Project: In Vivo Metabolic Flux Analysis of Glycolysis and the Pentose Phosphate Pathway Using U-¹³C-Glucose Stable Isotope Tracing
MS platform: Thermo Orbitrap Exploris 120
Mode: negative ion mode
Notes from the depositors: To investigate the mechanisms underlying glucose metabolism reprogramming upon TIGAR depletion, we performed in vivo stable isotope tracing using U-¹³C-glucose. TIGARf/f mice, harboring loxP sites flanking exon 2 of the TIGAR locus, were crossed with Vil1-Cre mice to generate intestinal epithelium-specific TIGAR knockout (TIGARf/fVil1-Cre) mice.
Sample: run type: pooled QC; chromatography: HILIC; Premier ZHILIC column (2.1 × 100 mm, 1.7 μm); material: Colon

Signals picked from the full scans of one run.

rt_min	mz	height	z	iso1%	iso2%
3.31	162.8450	2.9e5	-	-	-
3.31	195.9761	2.6e5	-	-	-
3.31	72.9431	2.0e5	-	-	-
3.32	135.8948	1.7e6	-	-	-
3.32	146.0460	1.6e6	-	-	-
3.32	162.8394	9.4e5	-	-	-
3.33	302.0551	1.2e6	-	-	-
3.33	74.0248	5.1e5	-	-	-
3.33	140.9759	3.6e5	-	-	-
3.33	146.0459	1.6e6	1	7	-
3.33	116.0353	6.4e5	-	-	-
3.34	144.8697	8.1e5	-	-	-
3.34	275.9353	7.8e5	-	-	-
3.34	142.9729	3.6e5	-	-	-
3.34	396.1235	2.5e5	-	-	-
3.34	277.9313	5.0e5	1	17	-
3.34	330.9189	3.5e5	1	31	-
3.35	297.0455	2.5e5	-	-	-
3.35	258.9210	1.2e6	-	-	-
3.35	257.9247	3.5e5	1	17	71
3.35	311.9120	2.9e5	-	-	-
3.36	312.9083	1.0e6	1	23	41
3.36	128.0354	7.2e5	1	9	-
3.36	148.8639	3.8e5	-	-	-
3.36	176.8593	3.0e5	-	-	-
3.36	278.9284	2.9e5	-	-	-
3.36	332.9159	2.2e5	-	-	-
3.36	144.8697	1.1e6	-	-	-
3.36	128.8922	7.9e5	-	-	-
3.36	154.9474	4.2e5	-	-	-
3.36	300.9680	4.1e5	-	-	-
3.36	343.0509	4.0e5	-	-	-
3.36	96.9696	2.7e5	-	-	-
3.36	180.8559	2.1e5	-	-	-
3.36	131.0350	2.0e5	-	-	-
3.36	402.1172	1.7e6	1	14	32
3.36	142.9986	1.1e6	1	7	-
3.36	146.8668	1.1e6	-	-	-
3.36	130.8893	9.0e5	-	-	-
3.36	96.9221	6.4e5	-	-	-
3.36	173.0567	5.7e5	-	-	-
3.36	336.8985	4.7e5	1	20	-
3.36	244.0937	4.4e5	-	-	-
3.36	241.0013	4.0e5	-	-	-
3.36	101.0244	4.0e5	-	-	-
3.36	108.9020	4.0e5	-	-	-
3.36	182.8566	3.4e5	-	-	-
3.36	306.0766	2.8e5	-	-	-
3.36	119.0350	2.8e5	-	-	-
3.36	465.1030	2.7e5	-	-	-
3.36	172.9579	2.5e5	-	-	-
3.36	78.9590	2.4e5	-	-	-
3.37	155.9111	1.2e6	1	20	58
3.37	82.9541	9.8e5	-	-	-
3.37	149.0456	9.5e5	1	6	-
3.37	170.8294	9.4e5	1	7	64
3.37	208.9346	9.0e5	-	-	-
3.37	177.8600	6.8e5	-	-	-
3.37	196.0285	6.5e5	-	-	-
3.37	195.9059	6.4e5	1	11	-
3.37	200.8062	6.2e5	-	-	-
3.37	198.8091	5.2e5	-	-	-
3.37	182.9300	5.1e5	-	-	-
3.37	179.8602	4.5e5	-	-	-
3.37	219.8454	4.1e5	-	-	-
3.37	210.9316	3.9e5	-	-	-
3.37	257.8192	3.8e5	-	-	-
3.37	110.8990	3.0e5	-	-	-
3.37	286.9119	2.9e5	-	-	-
3.37	147.0299	2.6e5	-	-	-
3.37	234.8024	2.5e5	-	-	-
3.37	179.0561	2.4e5	-	-	-
3.37	176.8953	2.3e5	-	-	-
3.37	351.8764	2.2e5	-	-	-
3.37	350.8754	2.0e5	-	-	-
3.37	192.9114	2.0e5	-	-	-
3.37	173.0091	1.9e6	1	7	-
3.37	129.0194	1.9e6	1	5	-
3.37	116.9286	1.6e6	-	-	-
3.37	132.9002	9.3e5	-	-	-
3.37	111.0088	6.0e5	-	-	-
3.37	208.9858	6.0e5	-	-	-
3.37	166.9838	5.9e5	-	-	-
3.37	191.8581	5.4e5	-	-	-
3.37	143.8685	5.3e5	-	-	-
3.37	231.0986	5.1e5	-	-	-
3.37	202.8033	5.1e5	-	-	-
3.37	85.0295	4.8e5	-	-	-
3.37	201.0710	4.7e5	-	-	-
3.37	268.8009	4.7e5	-	-	-
3.37	270.7980	3.9e5	-	-	-
3.37	284.7749	3.8e5	-	-	-
3.37	152.8837	3.3e5	-	-	-
3.37	150.8867	2.9e5	-	-	-
3.37	354.8761	2.7e5	-	-	-
3.37	266.8039	2.7e5	-	-	-
3.37	286.7719	2.7e5	-	-	-
3.37	294.9935	2.6e5	-	-	-
3.37	160.9356	2.3e5	-	-	-
3.37	282.7778	2.2e5	-	-	-
3.37	262.7841	2.1e5	-	-	-
3.37	138.8901	2.1e5	-	-	-
3.37	411.1269	2.0e5	-	-	-
3.37	202.0723	2.0e5	-	-	-
3.37	203.0822	2.0e5	-	-	-
3.38	191.0197	1.1e6	1	8	-
3.38	189.8614	1.1e6	-	-	-
3.38	153.8686	9.9e5	1	15	-
3.38	170.8333	9.5e5	1	7	62
3.38	144.8664	5.1e5	-	-	-
3.38	293.1757	5.0e5	1	14	-
3.38	84.9512	4.5e5	-	-	-
3.38	210.8423	4.2e5	-	-	-
3.38	119.9470	4.2e5	-	-	-
3.38	145.8656	3.0e5	-	-	-
3.38	208.8452	3.0e5	-	-	-
3.38	102.0561	2.8e5	-	-	-
3.38	193.8539	2.8e5	-	-	-
3.38	174.8292	2.7e5	-	-	-
3.38	145.0143	2.3e5	-	-	-
3.38	184.9273	4.0e5	-	-	-
3.38	201.8020	2.5e5	-	-	-
3.39	141.0169	8.6e5	-	-	-
3.39	209.9490	9.1e5	1	14	15
3.39	177.9032	7.1e5	-	-	-
3.39	144.8664	5.4e5	-	-	-
3.39	146.8635	3.9e5	-	-	-
3.39	201.0255	2.0e5	1	16	-
3.40	255.8221	3.9e5	-	-	-
3.40	219.8454	3.4e5	-	-	-
3.40	190.8593	3.4e5	-	-	-
3.40	221.8425	2.4e5	-	-	-
3.40	192.8563	2.4e5	-	-	-
3.40	216.8804	2.3e5	-	-	-
3.40	128.0353	4.6e5	-	-	-
3.40	257.8191	3.4e5	-	-	-
3.41	217.0030	9.0e5	1	7	-
3.41	119.9470	7.2e5	-	-	-
3.41	94.9251	6.3e5	-	-	-
3.41	121.9441	2.5e5	-	-	-
3.41	146.9660	6.5e5	-	-	-
3.42	142.9986	1.1e6	-	-	-
3.42	129.0194	4.5e5	-	-	-
3.42	116.9725	3.7e5	-	-	-
3.42	236.9713	2.3e5	-	-	-
3.42	135.9210	2.2e5	-	-	-
3.43	154.9474	4.4e5	-	-	-
3.43	172.9579	3.4e5	-	-	-
3.43	132.9464	5.3e5	-	-	-
3.44	85.0043	7.3e5	-	-	-
3.44	234.9758	5.6e5	-	-	-
3.44	159.9654	3.9e5	-	-	-
3.44	112.9856	3.2e5	-	-	-
3.44	101.0244	2.6e5	-	-	-
3.44	113.0244	2.3e5	-	-	-
3.44	134.0473	2.1e5	-	-	-
3.44	185.0220	1.3e6	1	5	-
3.44	221.0307	9.1e5	-	-	-
3.44	235.9737	5.2e5	-	-	-
3.44	208.1190	4.6e5	-	-	-
3.44	119.0170	3.7e5	-	-	-
3.44	85.0295	2.8e5	-	-	-
3.45	157.9942	9.1e5	-	-	-
3.45	130.0874	2.5e5	-	-	-
3.45	630.9019	5.6e5	-	-	-
3.45	158.9949	5.5e5	-	-	-
3.46	141.0169	1.6e6	-	-	-
3.46	426.8774	2.8e5	-	-	-
3.47	142.9752	3.8e5	-	-	-
3.47	622.8314	2.1e5	-	-	-
3.47	436.9062	2.6e5	-	-	-
3.47	730.8370	2.0e5	-	-	-
3.48	748.8489	1.3e6	1	23	-
3.48	454.9176	1.1e6	1	13	-
3.48	71.8755	9.9e5	-	-	-
3.48	356.9411	8.6e5	-	-	-
3.48	338.9291	3.6e5	-	-	-
3.48	506.8882	3.1e5	-	-	-
3.48	1042.7809	2.6e5	1	29	-
3.48	1038.7832	1.5e6	1	28	73
3.48	846.8262	1.0e6	1	22	18
3.48	604.8654	3.0e5	-	-	-
3.48	335.9296	2.1e5	-	-	-
3.49	202.0788	1.9e6	1	16	-
3.49	650.8715	1.5e6	1	24	10
3.49	203.0866	1.1e6	-	-	-
3.49	552.8943	9.3e5	1	16	-
3.49	944.8034	6.9e5	1	25	19
3.49	82.7619	5.5e5	-	-	-
3.49	408.9113	4.4e5	-	-	-
3.49	72.0975	4.1e5	-	-	-
3.49	328.9005	3.9e5	-	-	-
3.49	93.6484	2.8e5	-	-	-
3.49	632.8602	2.5e5	-	-	-
3.49	82.9839	2.5e5	-	-	-
3.49	201.0710	5.5e5	-	-	-
3.49	139.9756	2.3e5	-	-	-
3.49	883.7680	2.3e5	-	-	-
3.49	730.8771	2.1e5	-	-	-
3.50	980.7416	6.5e5	1	19	-
3.50	884.7633	6.4e5	1	24	-
3.50	1041.7848	3.1e5	-	-	-
3.50	524.8544	2.2e5	-	-	-
3.50	828.8542	2.0e5	-	-	-
3.50	786.7862	5.7e5	1	19	31
3.50	310.9344	4.2e5	-	-	-
3.50	784.7880	8.5e5	-	-	-
3.50	257.9693	2.0e5	-	-	-
3.51	588.8340	5.5e5	-	-	-
3.51	982.7400	4.3e5	1	30	-
3.52	158.9951	4.5e5	-	-	-
3.52	826.8561	2.1e5	-	-	-
3.52	882.7648	7.4e5	-	-	-
3.52	728.8789	3.6e5	-	-	-
3.52	590.8319	2.7e5	-	-	-
3.52	632.8997	2.0e5	-	-	-
3.53	89.0244	1.4e6	-	-	-
3.53	688.8089	4.7e5	-	-	-
3.54	336.9710	1.1e6	-	-	-
3.54	238.9939	5.7e5	-	-	-
3.54	686.8109	9.1e5	-	-	-
3.54	434.9479	7.6e5	1	15	-
3.54	532.9249	4.5e5	-	-	-
3.55	156.9875	2.0e5	-	-	-
3.55	223.0823	3.1e5	1	9	-
3.56	418.0675	3.9e5	-	-	-
3.56	159.9654	3.1e5	-	-	-
3.56	195.0445	3.8e5	1	8	-
3.57	419.0638	1.5e6	1	14	4
3.58	89.0244	1.7e6	-	-	-
3.58	158.9890	7.1e5	-	-	-
3.58	88.0404	3.4e5	-	-	-
3.58	112.9856	2.6e5	-	-	-
3.58	85.0295	2.6e5	-	-	-
3.58	205.0718	3.4e5	1	9	-
3.59	221.0307	1.3e6	1	9	19
3.59	235.9737	5.7e5	-	-	-
3.59	208.1190	5.3e5	-	-	-
3.59	115.0513	3.4e5	-	-	-
3.59	85.0043	8.6e5	-	-	-
3.59	119.0170	4.5e5	-	-	-
3.59	242.0435	5.1e5	1	9	-
3.60	768.8140	2.3e5	-	-	-
3.62	159.9654	4.5e5	-	-	-
3.62	134.0473	2.3e5	1	11	-
3.62	670.8372	2.3e5	-	-	-
3.65	85.0043	8.2e5	1	3	-
3.68	173.0568	5.5e5	1	8	-
3.68	232.9247	2.2e5	-	-	-
3.69	89.0244	1.6e6	-	-	-
3.69	99.0087	2.9e5	-	-	-
3.69	172.9579	5.6e5	-	-	-
3.70	87.0087	4.7e5	-	-	-
3.70	166.0292	1.0e6	1	4	5
3.70	154.9474	7.8e5	-	-	-
3.70	158.9391	2.5e5	-	-	-
3.71	105.0193	1.7e6	-	-	-
3.71	129.0194	1.0e6	1	6	-
3.71	242.0435	7.5e5	1	7	-
3.71	196.9943	2.7e5	-	-	-
3.71	124.0074	2.5e5	-	-	-
3.71	194.9058	2.0e5	-	-	-
3.72	350.1093	1.3e6	1	15	3
3.72	87.0088	5.1e5	1	4	-
3.72	173.0092	8.2e5	-	-	-
3.72	209.1547	3.1e5	-	-	-
3.72	220.1191	2.6e5	1	11	-
3.73	146.0823	8.9e5	1	7	-
3.73	199.0014	2.3e5	-	-	-
3.73	142.9986	1.3e6	-	-	-
3.73	99.0088	4.3e5	-	-	-
3.73	163.0248	3.1e5	1	8	-
3.75	167.0210	4.9e5	-	-	-
3.75	300.0395	7.7e5	1	9	5
3.76	130.0510	9.9e5	1	5	-
3.77	173.0931	6.6e5	-	-	-
3.78	165.0054	2.6e5	-	-	-
3.78	99.0088	4.5e5	-	-	-
3.78	166.0133	3.6e5	-	-	-
3.78	221.9844	3.6e5	-	-	-
3.78	224.9589	3.5e5	-	-	-
3.78	116.9286	7.6e5	-	-	-
3.78	156.9909	6.6e5	-	-	-
3.78	208.9851	6.0e5	-	-	-
3.78	194.9059	4.3e5	-	-	-
3.78	226.9964	3.9e5	1	9	-
3.78	206.0105	2.6e5	-	-	-
3.79	79.9573	1.3e6	-	-	-
3.79	596.9450	4.8e5	-	-	-
3.79	612.9190	3.7e5	-	-	-
3.79	759.9155	2.0e5	-	-	-
3.80	335.0495	1.8e6	1	11	-
3.80	166.0179	9.2e5	-	-	-
3.80	574.9634	6.6e5	-	-	-
3.80	449.9485	4.0e5	-	-	-
3.80	558.9893	3.8e5	-	-	-
3.80	433.9745	3.5e5	-	-	-
3.80	245.0125	3.0e5	-	-	-
3.80	272.9999	2.2e5	-	-	-
3.80	96.0203	2.0e5	-	-	-
3.80	576.9598	2.0e5	-	-	-
3.80	168.0181	6.4e5	-	-	-
3.80	411.9925	5.2e5	-	-	-
3.80	332.0446	2.7e5	-	-	-
3.80	824.9927	2.6e5	-	-	-
3.80	809.0188	2.3e5	-	-	-
3.81	537.0073	9.8e5	1	12	20
3.81	787.0364	7.0e5	1	18	40
3.81	912.0512	3.7e5	1	28	42
3.81	662.0219	3.5e5	-	-	-
3.81	135.8948	2.0e5	-	-	-
3.81	134.8947	1.9e6	-	-	-
3.81	248.9357	1.6e6	1	5	-
3.81	267.9462	3.6e5	-	-	-
3.81	158.9391	3.5e5	-	-	-
3.82	135.0299	8.2e5	-	-	-
3.82	136.8917	5.9e5	-	-	-
3.82	244.9395	4.5e5	-	-	-
3.82	261.9786	3.7e5	-	-	-
3.82	149.0456	2.1e5	-	-	-
3.82	268.0939	2.0e5	-	-	-
3.82	1001.1055	2.2e5	-	-	-
3.83	166.0180	2.0e6	-	-	-
3.83	999.1098	5.3e5	-	-	-
3.83	115.0037	4.0e5	-	-	-
3.83	223.9326	3.4e5	-	-	-
3.83	874.0953	1.6e6	1	22	36
3.83	880.1500	8.8e5	-	-	-
3.84	630.1208	1.7e6	1	17	18
3.84	755.1353	1.0e6	1	24	23
3.84	81.9531	5.1e5	-	-	-
3.84	205.9220	4.8e5	-	-	-
3.84	1005.1646	4.4e5	-	-	-
3.84	882.1464	2.6e5	-	-	-
3.84	111.0088	2.1e5	-	-	-
3.84	505.1062	1.2e6	1	12	-
3.84	380.0915	6.6e5	-	-	-
3.84	106.9809	5.9e5	-	-	-
3.84	229.9874	5.2e5	-	-	-
3.84	80.9652	4.3e5	-	-	-
3.84	150.0230	2.4e5	-	-	-
3.85	125.0045	1.1e6	-	-	-
3.85	636.1757	3.4e5	-	-	-
3.85	881.1519	2.8e5	-	-	-
3.85	761.1902	2.7e5	-	-	-
3.85	147.0299	2.5e5	-	-	-
3.85	71.0139	6.4e5	-	-	-
3.85	886.2047	5.1e5	1	36	-
3.85	205.9221	4.0e5	-	-	-
3.85	143.0350	2.7e5	-	-	-
3.86	135.0299	1.6e6	-	-	-
3.86	75.0088	9.5e5	-	-	-
3.86	103.0037	8.1e5	-	-	-
3.86	191.0197	7.7e5	-	-	-
3.86	161.0456	7.3e5	-	-	-
3.86	226.9290	5.2e5	-	-	-
3.86	115.0037	4.7e5	-	-	-
3.86	163.0248	4.4e5	-	-	-
3.86	185.0125	3.3e5	-	-	-
3.86	293.0329	2.6e5	-	-	-
3.86	119.9761	1.1e6	-	-	-
3.86	521.0332	8.3e5	1	11	-
3.86	396.0186	8.0e5	-	-	-
3.86	209.0303	4.6e5	-	-	-
3.86	771.0624	4.0e5	-	-	-
3.86	72.9931	3.8e5	-	-	-
3.86	211.0394	3.8e5	-	-	-
3.86	101.0244	3.7e5	-	-	-
3.86	652.1055	2.7e5	-	-	-
3.86	163.0612	2.6e5	-	-	-
3.86	73.0295	2.4e5	-	-	-
3.86	646.0476	2.4e5	-	-	-
3.86	189.0881	2.1e5	-	-	-
3.87	418.0006	1.2e6	-	-	-
3.87	543.0153	6.8e5	-	-	-
3.87	466.1235	3.7e5	-	-	-
3.87	364.0918	3.5e5	-	-	-
3.87	124.0131	3.0e5	-	-	-
3.87	112.0517	1.6e6	-	-	-
3.87	221.0307	7.9e5	-	-	-
3.87	441.0649	7.9e5	-	-	-
3.87	119.0170	4.7e5	-	-	-
3.87	208.0063	4.3e5	-	-	-
3.87	85.0295	2.6e5	-	-	-
3.87	89.0374	2.1e5	-	-	-
3.87	298.1296	2.0e5	-	-	-
3.88	527.0823	1.6e6	-	-	-
3.88	733.1101	1.3e6	-	-	-
3.88	651.1074	9.5e5	-	-	-
3.88	487.1014	8.1e5	-	-	-
3.88	523.0681	7.9e5	-	-	-
3.88	605.0710	7.6e5	-	-	-
3.88	855.0949	6.5e5	-	-	-
3.88	446.0833	2.3e5	-	-	-
3.88	908.0710	1.8e6	-	-	-
3.88	294.0683	1.1e6	-	-	-
3.88	868.0897	1.1e6	-	-	-
3.88	990.0731	9.6e5	-	-	-
3.88	944.0374	6.5e5	-	-	-
3.89	862.0345	1.4e6	1	23	-
